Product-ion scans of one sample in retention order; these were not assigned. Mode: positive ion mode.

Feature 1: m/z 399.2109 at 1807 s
107.0810 (8), 277.2207 (8), 291.1846 (5), 295.2286 (12), 300.1368 (12), 357.1498 (47), 358.1461 (10), 365.3066 (6), 397.3224 (10), 399.2108 (999)

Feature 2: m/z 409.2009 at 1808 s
95.0860 (103), 107.0832 (100), 133.0849 (149), 153.0712 (94), 156.1356 (241), 251.0447 (999), 252.0453 (201), 268.0395 (81), 292.0718 (107), 293.0781 (94), 373.3333 (200), 391.3470 (124), 392.3538 (149), 407.3342 (97)

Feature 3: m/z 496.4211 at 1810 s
270.3155 (30), 283.1781 (44), 494.5651 (999)

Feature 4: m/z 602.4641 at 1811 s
119.0883 (213), 133.0871 (178), 267.1560 (178), 291.2295 (333), 305.2497 (642), 311.1885 (959), 312.1854 (215), 335.2698 (179), 415.2678 (179), 451.3418 (647), 452.3531 (227), 585.4425 (999), 586.4427 (633), 602.4622 (794)

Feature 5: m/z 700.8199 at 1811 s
101.0632 (625), 117.0874 (999), 133.0850 (600), 277.2110 (579), 309.1964 (748), 351.2481 (979), 369.2591 (548), 373.1184 (543), 399.2068 (676), 466.3083 (533), 503.3035 (553), 615.4167 (687), 631.5250 (615), 698.5078 (651)

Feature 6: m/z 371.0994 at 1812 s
106.0866 (291), 124.0907 (53), 285.0137 (133), 299.0667 (63), 311.2869 (158), 315.2375 (53), 324.3170 (60), 326.2309 (51), 335.2884 (62), 355.0569 (51), 356.2762 (159), 368.4222 (236), 369.3010 (312), 369.4194 (999)

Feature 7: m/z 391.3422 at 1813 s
95.0730 (137), 107.0810 (137), 110.0849 (156), 121.0565 (156), 125.1323 (140), 152.0599 (231), 153.0774 (150), 251.0472 (999), 269.2426 (368), 321.2141 (162), 335.2840 (137), 336.2661 (131), 355.3128 (159), 389.2646 (212)

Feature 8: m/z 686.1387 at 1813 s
133.0894 (285), 265.1580 (442), 295.6903 (318), 309.1998 (479), 313.3015 (367), 341.7722 (378), 355.2116 (370), 357.1465 (999), 357.3374 (359), 481.3410 (357), 667.5658 (283), 669.5212 (374), 673.4761 (297), 684.5487 (431)

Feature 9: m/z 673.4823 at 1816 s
117.0902 (304), 285.2836 (90), 291.2178 (254), 313.3155 (84), 329.3105 (106), 349.2549 (97), 353.2183 (141), 407.3016 (180), 459.2806 (312), 523.4019 (75), 611.4764 (122), 655.4928 (999), 656.5031 (347), 657.5013 (129)

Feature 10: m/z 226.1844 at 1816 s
91.0511 (196), 93.0634 (683), 94.0689 (182), 95.0879 (234), 96.0887 (239), 97.0864 (225), 107.0856 (999), 109.0814 (148), 110.0681 (172), 111.0748 (201), 123.1093 (143), 128.9670 (153), 131.0975 (540), 144.1033 (253)

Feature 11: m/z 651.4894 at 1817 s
101.0678 (254), 117.0921 (323), 262.1891 (252), 281.1928 (151), 291.2125 (336), 307.2694 (271), 349.2578 (148), 380.7684 (162), 407.3046 (466), 425.3090 (148), 599.4413 (165), 631.4941 (167), 648.4471 (202), 649.4332 (999)

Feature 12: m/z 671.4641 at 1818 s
117.0895 (999), 133.0848 (761), 291.2125 (674), 309.1966 (543), 313.3115 (549), 341.7677 (336), 349.2613 (599), 353.2148 (393), 357.3368 (405), 397.2395 (327), 407.3005 (572), 459.2825 (425), 655.4997 (958), 656.5065 (460)

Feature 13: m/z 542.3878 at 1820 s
101.0563 (568), 277.1985 (71), 283.2640 (999), 284.2698 (241), 327.1970 (239), 328.2004 (76), 355.2165 (96), 400.9822 (68), 407.2160 (81), 505.3265 (69), 523.4271 (79), 527.3723 (117), 539.5878 (273), 540.5364 (161)

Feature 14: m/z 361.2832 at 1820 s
106.0318 (388), 116.0546 (664), 118.0855 (361), 151.1034 (453), 261.1150 (315), 288.0887 (322), 312.2271 (394), 313.2332 (296), 317.1421 (427), 330.2528 (526), 343.2899 (473), 344.2651 (624), 359.1470 (651), 359.2839 (999)

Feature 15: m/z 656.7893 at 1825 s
117.0843 (496), 133.0841 (999), 265.1683 (569), 287.1759 (297), 295.6900 (272), 313.3016 (814), 319.7663 (320), 341.7782 (420), 342.2711 (328), 353.2166 (424), 357.3317 (457), 358.3442 (300), 363.7895 (397), 459.2797 (536)

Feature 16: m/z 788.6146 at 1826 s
109.0869 (52), 117.0917 (79), 273.1882 (50), 291.1903 (57), 399.2521 (91), 406.3184 (52), 415.2072 (67), 525.3824 (144), 755.4939 (72), 771.5909 (112), 772.5845 (126), 774.4921 (91), 775.5701 (82), 788.6064 (999)

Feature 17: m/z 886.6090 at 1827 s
101.0509 (367), 130.0423 (258), 283.2636 (999), 284.2694 (477), 405.2941 (264), 425.2017 (251), 489.2514 (258), 491.3949 (387), 519.7585 (322), 543.4068 (322), 543.7818 (284), 617.2901 (264), 870.5910 (438), 871.5942 (258)

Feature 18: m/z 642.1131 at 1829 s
117.0874 (68), 133.0882 (112), 265.1562 (104), 283.2619 (719), 284.2684 (76), 291.2223 (65), 309.1955 (95), 311.2908 (106), 313.3014 (147), 353.2086 (66), 357.3382 (150), 371.2311 (77), 625.4885 (80), 640.5834 (999)

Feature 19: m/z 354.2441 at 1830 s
93.0729 (149), 104.0476 (163), 105.0682 (999), 109.1001 (138), 119.0823 (541), 123.1121 (119), 132.0461 (854), 133.0931 (161), 150.0567 (587), 161.1295 (126), 296.2916 (137), 334.2133 (147), 336.2280 (133), 354.2459 (558)

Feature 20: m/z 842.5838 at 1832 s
283.2681 (999), 284.2646 (448), 312.1837 (113), 329.2558 (77), 335.7360 (88), 357.3063 (75), 423.3135 (151), 466.3271 (79), 487.2440 (102), 513.3013 (84), 735.1530 (77), 826.5507 (198), 827.6031 (88), 842.5746 (191)

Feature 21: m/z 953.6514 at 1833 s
115.0767 (580), 117.1135 (999), 131.0745 (838), 337.2509 (634), 344.2756 (763), 377.7839 (687), 386.7885 (569), 398.2912 (569), 399.3731 (569), 407.2946 (806), 423.3165 (612), 430.3110 (709), 587.1891 (719), 946.1415 (892)

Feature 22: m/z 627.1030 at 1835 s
117.0856 (541), 133.0839 (999), 265.1635 (357), 309.1906 (732), 313.3094 (817), 349.2541 (452), 353.2259 (355), 357.3389 (674), 393.3459 (306), 411.3532 (615), 415.2511 (395), 429.3742 (516), 608.3781 (308), 624.4092 (305)

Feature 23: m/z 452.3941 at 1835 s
133.0867 (106), 239.1512 (28), 285.2769 (135), 286.2793 (34), 329.3026 (60), 347.3065 (31), 391.3427 (80), 417.3369 (22), 435.3662 (999), 436.3719 (213), 437.3708 (57)

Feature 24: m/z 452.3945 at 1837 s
105.0670 (22), 133.0865 (123), 239.1499 (43), 285.2787 (135), 286.2768 (21), 329.3047 (78), 330.3024 (25), 347.3137 (41), 391.3384 (80), 435.3674 (999), 436.3702 (252), 437.3661 (28)

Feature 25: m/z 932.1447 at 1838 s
121.0952 (37), 283.2623 (999), 284.2671 (150), 289.1629 (55), 337.0734 (49), 409.3209 (42), 413.3049 (37), 437.2448 (45), 478.3239 (42), 503.3331 (36), 548.3804 (36), 573.3817 (43), 917.6117 (74), 918.5751 (47)

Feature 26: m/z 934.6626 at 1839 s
133.0873 (999), 197.8955 (578), 285.2599 (698), 328.1440 (530), 357.1753 (590), 387.8088 (493), 409.3175 (963), 486.4315 (602), 509.2879 (541), 549.2842 (518), 550.3647 (602), 551.3777 (734), 590.9416 (578), 689.3664 (782)

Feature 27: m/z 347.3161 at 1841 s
97.0668 (791), 102.0862 (671), 103.0728 (582), 105.0550 (582), 106.0695 (716), 108.0497 (596), 118.0461 (596), 136.0749 (626), 275.1917 (731), 293.2460 (612), 298.2194 (999), 313.7135 (776), 317.2201 (626), 333.2777 (656)

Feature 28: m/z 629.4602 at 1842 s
115.0707 (237), 117.0890 (999), 133.0866 (627), 291.2161 (502), 309.1830 (232), 313.3127 (386), 318.2031 (171), 349.2583 (654), 353.2302 (180), 357.3311 (343), 407.3022 (638), 415.2595 (320), 463.4082 (185), 465.3393 (260)

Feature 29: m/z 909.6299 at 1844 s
307.2632 (111), 309.2785 (999), 310.2794 (188), 355.2188 (74), 378.2252 (85), 385.3006 (77), 409.3212 (106), 457.3545 (87), 486.3342 (90), 491.3670 (125), 504.3961 (96), 527.3955 (87), 669.7169 (74), 895.5963 (205)

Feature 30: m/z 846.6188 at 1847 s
117.0890 (41), 283.2621 (999), 284.2665 (740), 371.3283 (35), 468.8315 (35), 471.1055 (52), 473.3749 (46), 496.2955 (47), 717.5079 (46), 829.5840 (52), 830.5945 (120), 831.6161 (109), 832.5777 (37), 846.6276 (227)

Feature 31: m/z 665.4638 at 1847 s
117.0839 (117), 133.0846 (132), 283.2617 (999), 284.2602 (228), 311.3300 (236), 339.3205 (138), 353.2167 (105), 369.3737 (134), 370.3807 (93), 383.3566 (128), 523.4701 (97), 649.4527 (320), 650.4596 (180), 663.4411 (128)

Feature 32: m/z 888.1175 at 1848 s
110.1209 (149), 270.0818 (194), 283.2621 (999), 322.7350 (260), 389.2921 (177), 401.3008 (202), 457.2956 (335), 474.3045 (244), 491.3559 (216), 503.2779 (188), 506.3438 (155), 567.3272 (147), 873.6078 (160), 882.0855 (196)

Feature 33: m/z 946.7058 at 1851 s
101.0556 (582), 115.0720 (999), 279.1109 (797), 301.1833 (721), 350.7534 (594), 379.2646 (607), 389.2777 (594), 472.2732 (594), 474.3539 (822), 475.3558 (885), 476.3535 (784), 549.3193 (771), 930.6854 (898), 931.6687 (835)

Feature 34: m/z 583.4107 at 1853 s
117.0887 (353), 133.0880 (999), 265.1596 (300), 283.1645 (193), 309.1952 (276), 313.3113 (505), 327.2048 (175), 353.2213 (337), 357.3367 (444), 371.2300 (236), 397.2550 (163), 415.2526 (215), 441.2647 (257), 503.3055 (202)

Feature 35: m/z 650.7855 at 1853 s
109.0952 (562), 133.0893 (559), 265.1643 (640), 277.2865 (351), 297.2772 (427), 309.1945 (999), 317.7062 (380), 339.3269 (700), 353.2175 (767), 371.2276 (450), 383.3464 (466), 397.2358 (409), 415.2550 (356), 547.3298 (346)

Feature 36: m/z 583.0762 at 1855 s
117.0904 (515), 133.0847 (999), 265.1619 (329), 283.1806 (123), 309.1897 (290), 313.3047 (584), 327.2055 (170), 353.2212 (432), 357.3354 (438), 371.2326 (225), 397.2402 (239), 441.2781 (155), 459.2766 (154), 503.3078 (193)

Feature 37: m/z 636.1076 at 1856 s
101.0572 (383), 117.0864 (262), 133.0827 (561), 283.2578 (309), 297.2749 (433), 311.3287 (999), 339.3333 (243), 353.2217 (230), 369.3677 (492), 383.3556 (251), 397.2365 (235), 619.5482 (518), 620.5570 (236), 634.4307 (435)

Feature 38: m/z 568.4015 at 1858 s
117.0944 (140), 133.0840 (514), 309.1896 (244), 313.3145 (223), 327.2105 (112), 353.2143 (131), 357.3395 (162), 371.2275 (324), 397.2469 (152), 415.2664 (139), 441.2726 (106), 547.3220 (132), 565.6110 (202), 566.6222 (999)

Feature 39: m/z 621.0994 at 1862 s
95.0808 (624), 109.0963 (342), 111.1185 (439), 133.0835 (999), 283.1721 (453), 309.2009 (576), 309.2676 (389), 311.2950 (455), 339.3246 (556), 353.2228 (407), 371.2234 (372), 383.3499 (544), 397.2311 (348), 618.6243 (656)

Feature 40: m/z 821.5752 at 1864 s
117.0894 (134), 133.0862 (412), 313.3107 (220), 341.7740 (118), 342.2772 (89), 353.2172 (111), 357.3364 (207), 701.4395 (94), 813.0579 (219), 813.5618 (675), 814.0587 (329), 814.5574 (157), 815.5255 (132), 821.5698 (999)

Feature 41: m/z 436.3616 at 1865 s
95.0836 (20), 103.0730 (54), 107.0799 (20), 109.0993 (21), 255.2301 (999), 256.2372 (178), 275.2668 (36), 375.3155 (33), 381.3419 (26), 385.3101 (42), 400.3279 (26), 403.3182 (115), 421.3437 (28), 434.3619 (40)

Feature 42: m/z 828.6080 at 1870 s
309.2781 (999), 310.2826 (402), 311.2842 (38), 335.3000 (27), 439.1321 (71), 440.1417 (25), 441.3552 (42), 442.3482 (45), 551.3250 (22), 811.5701 (90), 812.5802 (157), 813.5848 (50), 815.5876 (26), 828.6072 (374)

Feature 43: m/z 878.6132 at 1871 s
109.1030 (458), 113.0569 (433), 133.0921 (716), 274.1677 (475), 305.1523 (541), 341.3394 (591), 349.1991 (791), 439.0264 (475), 633.5345 (450), 799.5621 (783), 800.0703 (999), 815.4714 (533), 872.5653 (575), 873.0767 (733)

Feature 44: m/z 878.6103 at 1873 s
109.0975 (664), 133.0809 (999), 305.1535 (573), 349.1833 (685), 383.3455 (440), 384.3543 (496), 393.2035 (440), 515.8209 (447), 791.5374 (489), 799.5352 (740), 800.0644 (740), 801.0873 (426), 857.4465 (496), 871.5983 (503)

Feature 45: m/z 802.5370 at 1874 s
270.7108 (98), 276.1566 (111), 292.7190 (254), 309.1971 (110), 321.7484 (91), 333.2039 (148), 357.3326 (187), 377.2190 (202), 485.3486 (110), 516.3526 (90), 664.4205 (87), 794.0356 (140), 794.5366 (226), 802.5487 (999)

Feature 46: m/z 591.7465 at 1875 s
97.1003 (315), 101.0583 (999), 117.0868 (283), 133.0845 (553), 283.1717 (271), 309.1884 (269), 327.1984 (273), 339.3232 (398), 353.2262 (452), 371.2354 (255), 383.3456 (363), 397.2372 (276), 573.4114 (208), 589.4185 (359)

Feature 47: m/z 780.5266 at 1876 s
298.1737 (60), 309.2799 (597), 322.2430 (50), 333.1894 (68), 341.3420 (65), 366.2687 (105), 366.7637 (51), 377.2172 (83), 378.2068 (51), 421.2459 (49), 765.6469 (49), 767.5502 (148), 772.0098 (77), 780.5216 (999)

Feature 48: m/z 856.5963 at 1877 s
111.1155 (235), 117.0936 (312), 133.0821 (999), 274.1814 (225), 340.3295 (218), 349.1819 (274), 383.3585 (277), 385.3574 (223), 777.5287 (427), 778.0374 (345), 848.5833 (258), 849.0923 (532), 849.5864 (312), 856.5906 (314)

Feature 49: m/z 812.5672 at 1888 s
111.1143 (115), 133.0863 (288), 274.1813 (113), 295.6898 (140), 296.1928 (112), 339.3275 (208), 383.3531 (154), 397.2406 (137), 733.5044 (115), 734.0226 (138), 804.0557 (227), 804.5536 (553), 805.0491 (378), 812.5589 (999)

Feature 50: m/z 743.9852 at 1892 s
109.0933 (218), 111.1131 (220), 309.2822 (385), 310.2746 (335), 312.1772 (215), 313.3075 (335), 341.3344 (188), 353.2103 (200), 397.2413 (258), 726.5369 (335), 727.5590 (378), 735.9500 (196), 741.5328 (565), 743.9882 (999)

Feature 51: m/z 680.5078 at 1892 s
117.0899 (823), 262.2050 (252), 283.2640 (343), 291.2165 (999), 313.1959 (255), 349.2510 (511), 350.2563 (233), 407.2982 (581), 408.3029 (211), 425.3155 (247), 465.3455 (317), 663.4743 (335), 664.4567 (342), 678.4686 (335)

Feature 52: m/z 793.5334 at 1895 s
109.1014 (58), 305.1529 (55), 341.2982 (106), 342.2281 (58), 373.2452 (68), 393.2078 (63), 411.3565 (58), 429.2747 (87), 549.3229 (62), 605.5504 (999), 606.5474 (597), 785.0611 (53), 785.5141 (59), 793.5304 (607)

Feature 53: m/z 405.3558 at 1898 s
93.0625 (166), 111.0036 (163), 159.1119 (163), 251.1700 (163), 279.2253 (184), 281.2397 (395), 282.2371 (257), 283.2609 (999), 299.2693 (205), 323.2838 (163), 346.2603 (139), 387.2961 (243), 389.3022 (257), 403.2787 (184)

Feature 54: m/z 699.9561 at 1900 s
117.0875 (239), 133.0859 (481), 284.1481 (318), 306.1500 (231), 309.2794 (999), 310.2815 (400), 311.3231 (296), 313.3123 (414), 357.3328 (350), 579.8076 (421), 683.5319 (403), 691.9352 (391), 697.5211 (414), 699.9504 (776)

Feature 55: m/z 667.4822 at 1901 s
117.0899 (380), 133.0857 (999), 283.2591 (560), 309.1901 (310), 311.2896 (530), 313.3115 (664), 341.7736 (344), 353.2190 (334), 357.3359 (607), 363.7849 (312), 658.9640 (649), 659.4651 (538), 659.9702 (330), 667.4751 (899)

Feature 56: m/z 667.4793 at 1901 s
117.0881 (331), 133.0849 (999), 265.1628 (261), 283.2601 (241), 309.1909 (263), 311.2885 (271), 313.3068 (743), 341.7760 (279), 353.2158 (269), 357.3333 (555), 546.8362 (299), 658.9647 (584), 659.4648 (452), 667.4758 (874)

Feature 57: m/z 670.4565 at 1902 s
117.0880 (212), 133.0847 (999), 309.1902 (165), 311.2907 (201), 313.3097 (380), 357.3365 (300), 358.3326 (159), 547.3418 (180), 658.9642 (202), 659.4620 (469), 667.4757 (199), 667.9814 (530), 668.6173 (423), 670.4586 (213)

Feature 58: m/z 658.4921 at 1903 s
101.0584 (233), 117.0897 (999), 262.1933 (253), 291.2211 (996), 349.2626 (587), 407.2958 (683), 459.2811 (371), 465.3470 (688), 523.3819 (236), 639.4971 (331), 655.3365 (186), 656.3311 (282), 656.5257 (807), 658.4972 (533)

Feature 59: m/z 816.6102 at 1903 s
101.0559 (79), 109.0982 (77), 147.1121 (84), 291.2166 (77), 297.2746 (999), 298.2822 (584), 299.2841 (136), 314.2328 (76), 351.2747 (77), 385.2462 (76), 425.3278 (86), 693.0102 (76), 799.5613 (266), 800.5765 (184)

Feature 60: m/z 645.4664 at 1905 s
101.0579 (899), 117.0900 (500), 133.0840 (776), 265.1638 (328), 309.1925 (388), 313.3118 (999), 319.7677 (319), 341.7755 (428), 353.2144 (579), 357.3367 (781), 363.7830 (320), 636.9547 (537), 637.4620 (310), 645.4616 (503)

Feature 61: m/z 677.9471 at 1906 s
117.0889 (896), 262.1310 (533), 284.1469 (476), 291.2207 (586), 328.1685 (523), 350.1920 (426), 353.2179 (536), 369.3764 (576), 407.2872 (466), 661.4603 (589), 663.4615 (593), 669.4172 (473), 675.5030 (589), 677.9468 (999)

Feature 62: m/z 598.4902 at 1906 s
133.0887 (110), 299.3021 (175), 327.2008 (115), 343.3218 (197), 371.2255 (466), 411.3574 (103), 415.2743 (97), 472.3222 (62), 581.4596 (999), 581.6211 (74), 582.4628 (338), 583.4602 (87), 596.3861 (85), 598.4918 (556)

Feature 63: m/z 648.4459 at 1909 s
117.0890 (261), 133.0847 (999), 265.1630 (113), 309.1913 (149), 313.3106 (374), 314.3124 (121), 353.2192 (122), 357.3325 (268), 525.3268 (113), 636.9576 (125), 637.4490 (240), 645.4637 (145), 645.9670 (194), 648.4420 (173)

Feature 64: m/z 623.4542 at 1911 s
101.0566 (405), 117.0915 (228), 133.0835 (718), 265.1609 (370), 309.1962 (272), 313.3095 (999), 314.3051 (192), 341.7735 (233), 353.2178 (288), 357.3409 (596), 397.2486 (339), 441.2668 (190), 614.9384 (226), 623.4458 (218)

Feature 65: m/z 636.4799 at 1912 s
117.0914 (684), 283.2621 (434), 291.2153 (232), 311.2967 (999), 312.3108 (171), 313.3161 (133), 349.2570 (302), 350.2618 (120), 369.3715 (492), 407.3005 (290), 465.3391 (161), 540.4191 (140), 619.5350 (282), 620.5537 (136)

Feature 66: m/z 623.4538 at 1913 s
117.0898 (315), 133.0854 (999), 265.1649 (310), 309.1898 (287), 313.3087 (586), 314.3138 (207), 341.7734 (187), 353.2172 (314), 357.3367 (450), 397.2485 (205), 494.3014 (188), 502.8140 (213), 614.9419 (265), 623.4539 (253)

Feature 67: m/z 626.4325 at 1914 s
117.0897 (244), 133.0849 (999), 177.1138 (117), 265.1670 (173), 309.1939 (163), 313.3098 (401), 314.3138 (143), 327.2011 (121), 353.2182 (207), 357.3360 (286), 358.3362 (139), 615.4388 (176), 623.9513 (123), 626.4376 (127)

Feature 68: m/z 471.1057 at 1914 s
116.0523 (29), 268.0139 (11), 269.0348 (14), 284.0171 (9), 286.0363 (47), 288.0275 (26), 309.0424 (29), 311.0546 (15), 397.1584 (11), 451.3976 (10), 452.3549 (9), 468.4210 (17), 469.3694 (20), 471.1057 (999)

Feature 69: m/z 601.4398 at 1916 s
117.0889 (272), 133.0873 (661), 177.1075 (218), 265.1662 (302), 309.1877 (636), 313.3069 (999), 353.2148 (769), 357.3326 (787), 397.2425 (300), 472.2802 (347), 485.2957 (232), 547.3260 (388), 591.3549 (383), 599.4442 (275)

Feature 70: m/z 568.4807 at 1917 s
111.1125 (77), 117.0793 (82), 271.2679 (93), 301.2751 (999), 302.2772 (218), 319.2949 (71), 359.3113 (285), 360.3361 (86), 371.2274 (80), 377.3281 (61), 413.3363 (88), 551.4485 (388), 552.4548 (85), 566.6041 (287)

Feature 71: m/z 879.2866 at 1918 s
116.0485 (78), 311.0504 (23), 471.1042 (368), 472.1016 (183), 473.1006 (999), 474.1044 (250), 475.0973 (64)

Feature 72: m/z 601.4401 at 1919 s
117.0911 (322), 133.0850 (999), 265.1613 (335), 283.1714 (217), 309.1884 (490), 313.3086 (783), 314.3112 (215), 353.2168 (347), 357.3362 (796), 397.2398 (242), 441.2661 (206), 472.2899 (245), 480.7983 (193), 592.9222 (231)

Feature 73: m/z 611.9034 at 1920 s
117.0921 (265), 284.1487 (240), 291.2273 (260), 309.2809 (277), 310.2864 (297), 311.2899 (360), 313.3090 (237), 315.2849 (999), 355.0733 (430), 411.3584 (817), 412.3681 (272), 595.4797 (734), 596.4727 (350), 597.4499 (290)

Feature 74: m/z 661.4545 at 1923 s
95.0800 (629), 117.0878 (424), 133.0914 (358), 265.1663 (368), 309.1985 (369), 339.3222 (975), 340.3297 (378), 353.2145 (677), 383.3509 (645), 650.4490 (736), 650.9606 (355), 652.4235 (449), 658.4767 (405), 658.9727 (999)

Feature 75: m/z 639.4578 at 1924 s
109.0972 (202), 117.0901 (710), 262.1990 (195), 283.2618 (999), 284.2685 (237), 291.2124 (505), 297.2822 (178), 311.2957 (804), 349.2621 (411), 383.3482 (183), 407.3023 (381), 465.3384 (276), 523.3793 (179), 623.4785 (206)

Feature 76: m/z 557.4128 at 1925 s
117.0884 (244), 133.0843 (999), 265.1603 (182), 283.1779 (236), 309.1907 (262), 313.3124 (808), 327.1949 (234), 353.2137 (300), 357.3285 (414), 397.2437 (350), 503.3028 (240), 547.3356 (343), 554.5466 (692), 555.5491 (774)

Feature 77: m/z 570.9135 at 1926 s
271.2610 (730), 313.3193 (290), 315.2872 (535), 359.3286 (344), 371.2255 (999), 372.2432 (273), 419.3563 (290), 435.3713 (242), 441.3017 (222), 551.4506 (222), 552.4506 (419), 553.4288 (358), 568.4747 (586), 569.4121 (951)

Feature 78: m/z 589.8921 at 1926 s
89.0546 (393), 130.1600 (353), 132.0783 (320), 284.1503 (320), 310.1992 (286), 311.1783 (480), 315.1393 (306), 421.3259 (320), 429.3693 (286), 457.3270 (340), 541.8691 (293), 570.4670 (999), 573.3734 (386), 587.4180 (433)

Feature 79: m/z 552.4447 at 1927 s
109.0981 (45), 283.1862 (39), 283.2657 (60), 291.1967 (34), 297.2814 (999), 297.9054 (31), 298.2993 (116), 311.2959 (126), 327.1980 (39), 485.2991 (31), 535.4402 (49), 536.4266 (41), 549.6138 (192), 550.6231 (658)

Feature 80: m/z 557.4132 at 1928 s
133.0842 (999), 265.1627 (394), 309.1856 (347), 313.3116 (759), 327.2014 (338), 353.2135 (457), 357.3349 (759), 397.2401 (386), 428.2555 (284), 459.2745 (236), 547.3380 (337), 554.5466 (794), 555.5479 (385), 557.4069 (390)

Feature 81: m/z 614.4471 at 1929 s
111.1127 (556), 117.0859 (605), 133.0879 (997), 285.2775 (526), 309.1940 (657), 339.3296 (821), 353.2149 (603), 383.3571 (394), 397.2497 (688), 415.2548 (623), 591.3700 (554), 595.4644 (763), 596.4602 (421), 612.4998 (999)

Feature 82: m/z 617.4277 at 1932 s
95.0767 (691), 111.1146 (617), 133.0874 (762), 276.1480 (545), 339.3322 (999), 340.3255 (816), 349.1693 (532), 353.2185 (813), 354.2137 (647), 371.2344 (637), 384.3530 (494), 398.2397 (684), 437.2349 (633), 615.4536 (562)

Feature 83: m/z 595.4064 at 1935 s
95.0811 (670), 101.0562 (761), 133.0830 (999), 265.1604 (432), 277.2789 (439), 283.1742 (602), 309.1896 (475), 327.2092 (507), 339.3280 (858), 384.3534 (542), 393.2135 (503), 397.2386 (719), 548.3311 (592), 564.3741 (485)

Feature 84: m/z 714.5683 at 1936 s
101.0545 (999), 103.0351 (397), 283.2646 (233), 291.7042 (277), 301.2802 (632), 311.2141 (172), 350.7735 (168), 407.3275 (319), 447.3731 (290), 473.2592 (252), 503.2986 (174), 697.5317 (976), 698.5347 (189), 712.5663 (252)

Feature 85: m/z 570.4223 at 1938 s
109.0975 (250), 111.1135 (296), 133.0851 (999), 309.1920 (260), 327.2027 (370), 353.2139 (294), 371.2311 (944), 383.3498 (349), 397.2377 (307), 413.3488 (248), 415.2405 (419), 503.3010 (500), 547.3347 (275), 568.5024 (315)

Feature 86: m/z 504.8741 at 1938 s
111.0773 (720), 116.0544 (969), 280.1938 (543), 320.2288 (617), 332.0618 (543), 359.1973 (940), 378.3594 (573), 395.1648 (558), 398.3294 (720), 435.2158 (543), 446.3530 (676), 484.3243 (705), 486.3455 (543), 502.4210 (999)

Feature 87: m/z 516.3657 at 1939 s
117.0918 (769), 313.2975 (745), 318.2244 (423), 333.1814 (446), 377.2213 (915), 455.3177 (476), 459.2782 (469), 460.2802 (576), 473.1016 (999), 474.0986 (476), 479.2693 (438), 485.3562 (561), 503.2997 (707), 514.4412 (553)

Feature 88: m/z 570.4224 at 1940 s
97.0938 (423), 109.0962 (402), 111.1187 (509), 117.0853 (433), 133.0844 (934), 309.1922 (569), 327.2050 (399), 329.2972 (394), 339.3253 (767), 353.2142 (754), 371.2305 (999), 415.2532 (331), 553.4407 (545), 570.4290 (334)

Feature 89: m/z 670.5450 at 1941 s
101.0620 (191), 132.0435 (140), 283.2684 (265), 287.2591 (999), 301.2722 (249), 311.2955 (155), 345.2976 (280), 363.3058 (132), 403.3409 (357), 507.3572 (145), 653.5085 (799), 654.5084 (288), 655.5078 (176), 668.6122 (448)

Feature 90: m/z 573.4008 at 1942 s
95.0764 (629), 109.1021 (543), 133.0829 (819), 349.1851 (775), 371.2230 (620), 384.3498 (758), 393.2081 (724), 425.3165 (913), 437.2413 (999), 469.2881 (577), 503.3026 (663), 548.3231 (560), 570.4182 (904), 571.4103 (870)

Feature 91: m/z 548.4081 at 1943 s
111.1148 (120), 131.0772 (58), 283.1859 (52), 296.3370 (114), 298.3478 (999), 299.3478 (53), 309.1811 (71), 353.2106 (63), 397.2496 (55), 415.2705 (84), 459.2741 (59), 503.3012 (98), 525.2646 (58), 545.3999 (49)

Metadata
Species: Streptomyces
Instrument: micrOTOF-Q II
Extract: ethyl acetate
Medium: A1 liquid medium
Method: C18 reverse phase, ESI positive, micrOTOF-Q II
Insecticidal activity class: C
Setting: deep sea
Material: bacterial culture extract
Data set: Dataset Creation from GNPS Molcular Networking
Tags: Marine, Bacteria
